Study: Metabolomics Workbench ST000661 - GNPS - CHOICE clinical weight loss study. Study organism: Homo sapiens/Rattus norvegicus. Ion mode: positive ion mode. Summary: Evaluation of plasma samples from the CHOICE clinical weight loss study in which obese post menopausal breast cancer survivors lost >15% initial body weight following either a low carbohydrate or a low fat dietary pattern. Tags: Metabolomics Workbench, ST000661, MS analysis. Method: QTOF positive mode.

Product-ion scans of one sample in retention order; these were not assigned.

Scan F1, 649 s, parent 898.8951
idx mass/charge Abundance
1 263.2357 2
2 264.2687 23
3 392.3898 2
4 575.5037 2
5 577.5143 5
6 599.5014 51
7 600.5071 3
8 601.5172 87
9 603.5305 4
10 614.6217 19
11 616.4971 3
12 625.5192 3
13 642.6534 2
14 881.7542 26
15 883.7681 4
16 898.8906 100

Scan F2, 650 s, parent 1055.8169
idx mass/charge Abundance
1 116.9692 4
2 195.0356 49
3 247.2417 5
4 265.2528 11
5 293.2837 8
6 339.2874 7
7 367.3194 4
8 575.5012 16
9 577.5154 6
10 601.5163 57
11 603.5325 83
12 605.5473 40
13 629.5479 68
14 631.5633 100
15 633.5791 78
16 657.5836 23
17 913.8127 14
18 1055.8110 58

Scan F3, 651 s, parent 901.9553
idx mass/charge Abundance
1 599.5021 4
2 600.5033 8
3 601.5173 51
4 602.5215 100
5 603.5325 31
6 604.5376 58
7 628.5376 3
8 884.7775 22

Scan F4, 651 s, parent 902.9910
idx mass/charge Abundance
1 601.5171 27
2 602.5189 6
3 603.5330 100
4 604.5347 3
5 605.5483 26
6 629.5495 3
7 885.7855 8

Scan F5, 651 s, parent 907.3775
idx mass/charge Abundance
1 575.5016 2
2 576.5006 4
3 577.5097 7
4 578.5188 2
5 579.5258 2
6 603.5306 23
7 604.5364 67
8 605.5417 100
9 606.5518 63
10 607.5557 76
11 608.5658 21
12 609.5710 20
13 631.5659 3
14 632.5677 8
15 633.5695 12
16 889.8127 3
17 905.8304 3

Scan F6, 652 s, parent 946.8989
idx mass/charge Abundance
1 59.0642 23
2 277.2162 7
3 489.3557 18
4 491.3737 11
5 531.4045 12
6 601.5164 64
7 613.4788 39
8 615.4976 32
9 629.4742 9
10 631.4933 11
11 646.5805 11
12 647.5898 15
13 771.6080 100
14 811.6369 8
15 877.7232 11
16 895.7362 43
17 911.7485 7
18 928.7599 7

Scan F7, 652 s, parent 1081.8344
idx mass/charge Abundance
1 116.9687 6
2 195.0367 100
3 265.2540 4
4 573.4821 4
5 599.5026 10
6 601.5205 44
7 603.5331 14
8 629.5526 25
9 631.5666 12
10 655.5633 10
11 657.5812 62
12 659.5960 66
13 683.5909 4
14 685.6117 9
15 921.8260 5
16 939.8287 10
17 956.8610 9
18 1081.8289 96

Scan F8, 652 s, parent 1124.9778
idx mass/charge Abundance
1 547.4734 3
2 549.4837 3
3 569.4566 3
4 571.4686 8
5 573.4890 4
6 575.5017 9
7 577.5170 5
8 597.4890 2
9 599.5005 6
10 601.5157 11
11 603.5322 4
12 825.6946 12
13 827.7096 11
14 851.7063 27
15 853.7261 7
16 879.7446 3
17 1107.9514 3
18 1124.9736 100

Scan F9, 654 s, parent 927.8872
idx mass/charge Abundance
1 575.5041 14
2 577.5143 20
3 578.5168 13
4 591.5317 25
5 601.5159 13
6 603.5302 81
7 604.5348 13
8 605.5478 62
9 606.5482 13
10 617.5450 67
11 619.5618 100
12 621.5792 30
13 627.5328 21
14 628.5344 34
15 631.5646 29
16 645.5804 32
17 654.5512 17
18 910.7887 39

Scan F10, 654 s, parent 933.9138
idx mass/charge Abundance
1 601.5182 7
2 602.5192 26
3 603.5261 64
4 604.5320 69
5 605.5410 24
6 606.5441 22
7 607.5535 11
8 608.5625 11
9 609.5683 5
10 630.5486 13
11 631.5578 36
12 632.5645 60
13 633.5706 82
14 634.5772 100
15 635.5860 57
16 636.5912 49
17 659.5841 5
18 916.8302 24

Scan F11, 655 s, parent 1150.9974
idx mass/charge Abundance
1 549.4875 3
2 569.4524 1
3 571.4714 3
4 573.4839 5
5 575.5038 6
6 577.5128 3
7 597.4866 5
8 599.4993 6
9 601.5173 6
10 603.5356 3
11 829.7214 4
12 851.7095 12
13 853.7243 17
14 855.7354 1
15 877.7200 20
16 879.7389 3
17 1133.9589 4
18 1150.9908 100

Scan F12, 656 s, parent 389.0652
idx mass/charge Abundance
1 116.9693 35
2 134.9789 5
3 152.9895 3
4 195.0369 100
5 371.0543 19
6 389.0659 5

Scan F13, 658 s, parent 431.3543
idx mass/charge Abundance
1 116.9691 24
2 134.9798 4
3 150.0998 3
4 163.1119 4
5 164.1150 5
6 165.0914 26
7 166.0951 24
8 167.0714 3
9 167.0973 9
10 178.0953 3
11 191.1056 3
12 192.1117 4
13 195.0363 78
14 205.1221 3
15 206.1254 5
16 237.0836 100
17 403.3486 4
18 413.3710 4

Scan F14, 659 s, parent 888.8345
idx mass/charge Abundance
1 561.5276 4
2 563.5336 3
3 575.4993 4
4 577.5153 2
5 587.5375 13
6 589.5525 100
7 591.5692 90
8 601.5175 19
9 603.5339 13
10 615.4948 2
11 615.5564 7
12 629.5537 3
13 867.7737 2
14 871.8068 21
15 888.8272 96

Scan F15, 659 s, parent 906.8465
idx mass/charge Abundance
1 265.2525 6
2 267.2680 5
3 577.5154 51
4 579.5311 20
5 603.6323 6
6 605.5467 100
7 606.3713 8
8 606.5884 16
9 606.8093 12
10 606.9573 6
11 606.9797 4
12 607.1653 7
13 607.3583 7
14 607.5604 35
15 633.5774 59
16 889.8170 8
17 903.9705 7
18 906.8431 52

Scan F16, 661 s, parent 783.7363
idx mass/charge Abundance
1 184.0723 100
2 185.0740 7
3 262.2541 6
4 264.2688 29
5 264.2885 4
6 265.2743 25
7 496.4376 4
8 501.4987 6
9 502.4914 6
10 502.5094 8
11 503.5039 20
12 505.8145 6
13 527.5357 32
14 607.5673 11
15 724.5234 19

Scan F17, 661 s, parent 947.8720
idx mass/charge Abundance
1 59.0640 9
2 265.2521 3
3 339.2894 2
4 549.4880 2
5 575.5000 4
6 577.5175 10
7 602.5197 5
8 603.5326 23
9 605.5480 22
10 631.5628 23
11 633.5786 29
12 635.5975 6
13 647.5878 2
14 648.5977 3
15 659.5959 13
16 661.6089 2
17 932.8646 2
18 947.8705 100

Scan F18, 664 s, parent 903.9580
idx mass/charge Abundance
1 601.5151 12
2 602.5204 24
3 603.5319 52
4 604.5364 100
5 605.5463 14
6 606.5510 22
7 630.5482 2
8 886.7909 9

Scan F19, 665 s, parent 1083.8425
idx mass/charge Abundance
1 116.9701 6
2 195.0356 69
3 196.0409 2
4 599.5073 3
5 601.5056 3
6 673.6125 2
7 687.6335 2
8 827.6917 3
9 869.6058 4
10 889.7761 10
11 925.8172 3
12 937.8340 4
13 938.8269 8
14 1080.4326 3
15 1080.5170 4
16 1083.8392 100

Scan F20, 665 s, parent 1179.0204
idx mass/charge Abundance
1 261.2233 1
2 549.4844 1
3 575.5013 7
4 577.5172 8
5 597.4866 4
6 599.5021 7
7 601.5174 11
8 603.5347 5
9 625.5144 1
10 855.7402 1
11 857.7575 5
12 861.7237 1
13 877.7219 2
14 879.7410 22
15 881.7545 16
16 905.7581 8
17 1161.9954 5
18 1179.0205 100

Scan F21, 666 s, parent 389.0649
idx mass/charge Abundance
1 116.9693 32
2 134.9789 5
3 152.9893 2
4 195.0367 100
5 329.0094 2
6 371.0544 17
7 389.0643 5

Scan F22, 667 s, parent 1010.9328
idx mass/charge Abundance
1 263.2376 2
2 599.5023 54
3 601.5170 11
4 627.5344 5
5 685.6097 4
6 687.6239 2
7 689.6349 2
8 711.6252 16
9 713.6429 100
10 715.6615 2
11 963.8303 8
12 975.8734 3
13 993.8842 40
14 1007.6938 2

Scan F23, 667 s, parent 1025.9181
idx mass/charge Abundance
1 59.0641 6
2 195.0355 5
3 577.5174 2
4 599.4962 9
5 599.5255 3
6 601.5114 3
7 627.5359 2
8 663.6330 1
9 688.6290 1
10 711.6248 5
11 711.6631 1
12 713.6445 31
13 807.6102 1
14 965.8325 2
15 965.8558 2
16 993.8803 3
17 993.9123 1
18 1025.9186 100

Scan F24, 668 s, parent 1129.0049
idx mass/charge Abundance
1 547.4722 2
2 549.4861 6
3 551.5014 5
4 573.4872 11
5 575.5025 38
6 577.5183 18
7 599.5013 8
8 601.5180 15
9 603.5335 6
10 827.7094 2
11 829.7263 18
12 831.7420 13
13 855.7416 53
14 857.7563 5
15 883.7740 2
16 1111.9796 10
17 1125.4198 2
18 1129.0074 100

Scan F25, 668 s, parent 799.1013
idx mass/charge Abundance
1 217.0178 63
2 411.0465 100
3 525.4790 2
4 553.5099 2
5 587.0628 8
6 605.0745 35
7 799.0982 10

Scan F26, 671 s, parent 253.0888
idx mass/charge Abundance
1 59.0648 43
2 114.9544 3
3 116.9692 77
4 134.9796 7
5 152.9885 4
6 195.0365 100
7 253.0891 9

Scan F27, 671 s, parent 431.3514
idx mass/charge Abundance
1 116.9692 27
2 134.9788 4
3 163.1136 3
4 164.1165 3
5 165.0910 12
6 166.0950 13
7 167.0707 4
8 167.0971 6
9 192.1113 3
10 195.0366 78
11 205.1211 2
12 206.1261 3
13 207.1245 2
14 237.0834 100
15 403.3496 3
16 413.3643 3

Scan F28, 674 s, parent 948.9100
idx mass/charge Abundance
1 575.5029 32
2 576.5065 71
3 577.5090 77
4 601.5230 28
5 603.5313 19
6 604.5406 24
7 605.5390 15
8 647.5928 17
9 649.6107 46
10 650.6124 79
11 651.5308 17
12 651.6204 89
13 673.6075 20
14 674.6160 74
15 675.6181 100
16 702.6488 16
17 903.7349 19
18 931.7702 16

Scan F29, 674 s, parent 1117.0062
idx mass/charge Abundance
1 551.4966 3
2 561.4802 5
3 563.5002 5
4 565.5101 3
5 573.4861 3
6 575.5005 8
7 577.5157 14
8 579.5280 3
9 587.5032 10
10 589.5125 4
11 601.5167 5
12 815.7090 3
13 817.7220 4
14 819.7421 3
15 843.7420 25
16 977.8484 11
17 1099.9761 4
18 1117.0071 100

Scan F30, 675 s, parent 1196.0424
idx mass/charge Abundance
1 600.5100 2
2 601.5156 2
3 602.5161 3
4 603.5449 1
5 604.5369 2
6 613.5144 1
7 615.5341 3
8 616.5374 3
9 895.7741 4
10 896.7770 13
11 897.7857 2
12 898.7966 7
13 1110.9691 2
14 1135.9709 2
15 1147.9724 3
16 1179.0288 2
17 1179.0613 1
18 1196.0562 100
